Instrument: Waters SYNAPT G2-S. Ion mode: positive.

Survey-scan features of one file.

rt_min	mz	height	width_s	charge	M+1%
27.73	388.393	8.6e2	19	-	-
27.73	1090.417	8.2e2	7	-	-
27.73	831.280	6.6e2	7	-	-
27.73	868.373	5.7e2	27	-	-
27.73	772.298	4.3e2	9	-	-
27.74	1051.075	5.0e2	6	-	-
27.74	894.411	4.2e2	18	-	-
27.76	50.960	6.6e2	11	-	-
27.76	1027.432	9.3e2	6	-	-
27.76	1049.383	8.4e2	12	-	-
27.76	239.091	6.7e2	3	-	-
27.76	833.263	6.5e2	17	-	-
27.76	50.867	5.1e2	2	-	-
27.77	50.934	8.1e2	6	-	-
27.77	51.014	5.5e2	8	-	-
27.78	50.786	8.4e2	2	-	-
27.78	50.923	6.4e2	1	-	-
27.78	51.010	5.1e2	10	-	-
27.78	632.254	8.9e2	5	-	-
27.78	50.832	8.2e2	4	-	-
27.78	149.023	6.4e2	12	-	-
27.78	374.196	6.2e2	12	-	-
27.78	947.380	6.0e2	11	-	-
27.78	823.355	4.7e2	13	-	-
27.79	50.880	7.3e2	13	-	-
27.79	51.047	6.1e2	2	-	-
27.79	50.830	9.9e2	7	-	-
27.79	50.945	8.7e2	2	-	-
27.79	50.812	8.5e2	13	-	-
27.79	301.004	7.5e2	2	-	-
27.79	50.724	6.6e2	5	-	-
27.79	50.777	6.4e2	6	-	-
27.79	50.911	5.7e2	5	-	-
27.79	51.739	5.0e2	8	-	-
27.79	51.695	4.5e2	9	-	-
27.79	776.300	4.3e2	30	-	-
27.80	50.975	9.6e2	11	-	-
27.80	50.749	8.5e2	10	-	-
27.80	50.908	7.9e2	10	-	-
27.80	1179.695	7.9e2	9	3	201
27.80	50.984	7.5e2	5	-	-
27.80	814.292	7.3e2	11	-	-
27.80	754.323	7.0e2	8	-	-
27.80	51.004	6.5e2	8	-	-
27.80	50.968	6.4e2	4	-	-
27.80	871.309	6.3e2	8	-	-
27.80	887.313	6.1e2	12	-	-
27.80	51.718	5.5e2	6	-	-
27.80	545.381	5.2e2	3	-	-
27.80	50.951	5.1e2	5	-	-
27.80	259.192	4.6e2	3	-	-
27.81	480.424	5.0e2	10	-	-
27.83	50.920	1.0e3	5	-	-
27.83	1180.704	6.4e2	7	-	-
27.83	50.825	5.8e2	7	-	-
27.83	1180.693	9.8e2	5	-	-
27.83	50.765	9.6e2	8	-	-
27.83	50.841	9.6e2	13	-	-
27.83	50.851	8.6e2	5	-	-
27.83	50.743	7.1e2	4	-	-
27.83	50.729	6.4e2	5	-	-
27.83	50.982	5.5e2	9	-	-
27.83	51.022	5.2e2	5	-	-
27.83	818.617	5.1e2	5	-	-
27.83	652.190	5.0e2	8	-	-
27.83	912.336	4.9e2	5	1	71
27.83	1104.531	4.8e2	29	-	-
27.83	1180.858	4.7e2	8	-	-
27.83	51.765	4.7e2	4	-	-
27.83	51.644	4.4e2	5	-	-
27.83	1183.529	4.3e2	4	-	-
27.83	51.871	4.3e2	4	-	-
27.85	50.761	9.1e2	8	-	-
27.85	50.746	8.9e2	8	-	-
27.85	50.805	8.9e2	10	-	-
27.85	50.964	8.8e2	9	-	-
27.85	867.362	7.4e2	11	-	-
27.85	762.384	7.3e2	12	-	-
27.85	50.819	6.9e2	7	-	-
27.85	511.361	6.3e2	7	-	-
27.85	51.000	5.7e2	11	-	-
27.85	50.978	5.6e2	10	-	-
27.85	50.870	5.6e2	7	-	-
27.85	419.373	5.6e2	7	-	-
27.85	598.488	5.3e2	8	-	-
27.85	51.103	5.2e2	9	-	-
27.85	51.030	4.5e2	5	-	-
27.85	51.679	4.4e2	7	-	-
27.85	51.817	4.4e2	9	-	-
27.85	51.808	4.2e2	2	-	-
27.85	1028.444	1.0e3	37	-	-
27.85	50.912	9.2e2	2	-	-
27.85	50.934	9.1e2	8	-	-
27.85	50.753	9.0e2	10	-	-
27.85	50.864	8.4e2	9	-	-
27.85	50.942	8.1e2	8	-	-
27.85	50.923	7.9e2	5	-	-
27.85	50.772	7.2e2	8	-	-
27.85	50.769	6.9e2	8	-	-
27.85	51.018	6.9e2	8	-	-
27.85	50.711	5.9e2	8	-	-
27.85	51.043	5.9e2	7	-	-
27.85	50.737	5.5e2	6	-	-
27.85	50.719	5.5e2	10	-	-
27.85	51.864	5.3e2	7	-	-
27.85	953.373	5.0e2	5	-	-
27.85	575.247	4.9e2	11	-	-
27.85	50.822	4.6e2	5	-	-
27.85	51.093	4.5e2	8	-	-
27.85	51.051	4.3e2	6	-	-
27.87	890.234	6.5e2	10	-	-
27.87	51.025	4.5e2	6	-	-
27.87	1069.314	4.4e2	16	-	-
27.92	50.815	9.5e2	10	-	-
27.92	52.063	8.3e2	5	-	-
27.92	52.053	8.3e2	7	-	-
27.92	51.956	6.5e2	6	-	-
27.92	52.044	5.5e2	7	-	-
27.92	52.099	4.4e2	5	-	-
27.92	52.003	9.5e2	5	-	-
27.92	52.119	9.0e2	5	-	-
27.92	52.077	7.1e2	4	-	-
27.92	52.107	7.0e2	5	-	-
27.92	52.067	6.9e2	6	-	-
27.92	52.115	6.7e2	3	-	-
27.92	536.162	6.4e2	8	-	-
27.92	50.781	5.9e2	11	-	-
27.92	53.260	5.7e2	4	-	-
27.92	51.939	5.4e2	6	-	-
27.92	52.122	5.3e2	5	-	-
27.92	52.018	5.2e2	7	-	-
27.92	52.093	5.2e2	2	-	-
27.93	813.299	5.9e2	4	-	-
27.93	52.167	5.5e2	5	-	-
27.93	52.173	5.4e2	5	-	-
27.93	912.326	5.0e2	22	-	-
27.93	1068.295	4.6e2	6	-	-
27.93	52.081	4.6e2	5	-	-
27.94	1068.484	7.1e2	1	-	-
27.94	753.323	6.5e2	19	-	-
27.94	774.591	6.0e2	8	1	60
27.94	52.008	6.0e2	7	-	-
27.94	1127.360	5.0e2	6	-	-
27.94	953.386	5.0e2	2	-	-
27.94	1068.087	4.7e2	4	-	-
27.94	51.055	4.3e2	9	-	-
27.94	52.111	6.8e2	7	-	-
27.94	52.011	5.6e2	6	-	-
27.94	888.314	4.9e2	27	-	-
27.94	51.948	4.8e2	3	-	-
27.95	215.256	8.7e2	12	-	-
27.95	1029.443	6.2e2	31	-	-
27.96	775.308	6.1e2	4	-	-
27.96	415.159	9.3e2	7	-	-
27.96	671.431	6.3e2	11	1	49
27.96	359.168	5.9e2	11	-	-
27.96	764.387	4.5e2	15	-	-
27.97	852.366	7.8e2	8	-	-
27.98	812.343	4.6e2	3	1	42
28.00	771.308	4.3e2	4	-	-
28.01	433.331	6.1e2	18	-	-
28.01	892.397	6.1e2	8	-	-
28.01	614.231	6.0e2	19	-	-
28.01	952.381	5.9e2	10	-	-
28.02	867.373	1.0e3	17	1	51
28.02	790.325	9.2e2	20	-	-
28.02	1067.316	7.3e2	15	-	-
28.02	894.410	6.5e2	7	-	-
28.02	707.472	5.6e2	6	1	58
28.02	762.380	5.0e2	8	-	-
28.02	338.341	4.4e2	10	-	-
28.02	879.379	6.7e2	6	-	-
28.05	57.001	4.9e2	5	-	-
28.05	891.228	4.9e2	12	-	-
28.05	57.011	4.9e2	5	-	-
28.05	54.522	4.8e2	12	-	-
28.07	1085.296	9.1e2	6	-	-
28.07	511.362	8.8e2	31	-	-
28.07	1085.486	7.4e2	7	-	-
28.07	54.642	6.7e2	10	-	-
28.07	54.455	6.3e2	4	-	-
28.07	57.128	6.2e2	5	-	-
28.07	56.997	6.2e2	4	-	-
28.07	57.133	5.6e2	5	-	-
28.07	1029.452	5.5e2	5	-	-
28.07	652.189	5.4e2	5	-	-
28.07	57.065	4.3e2	8	-	-
28.08	54.579	8.9e2	12	-	-
28.08	54.626	8.9e2	10	-	-
28.08	57.059	8.7e2	3	-	-
28.08	988.417	8.0e2	57	-	-
28.08	54.652	8.0e2	6	-	-
28.08	54.495	7.9e2	14	-	-
28.08	54.635	7.8e2	12	-	-
28.08	57.077	7.0e2	4	-	-
28.08	57.181	6.2e2	6	-	-
28.08	54.616	5.8e2	8	-	-
28.08	54.718	5.6e2	9	-	-
28.08	54.478	5.5e2	11	-	-
28.08	54.441	5.5e2	7	-	-
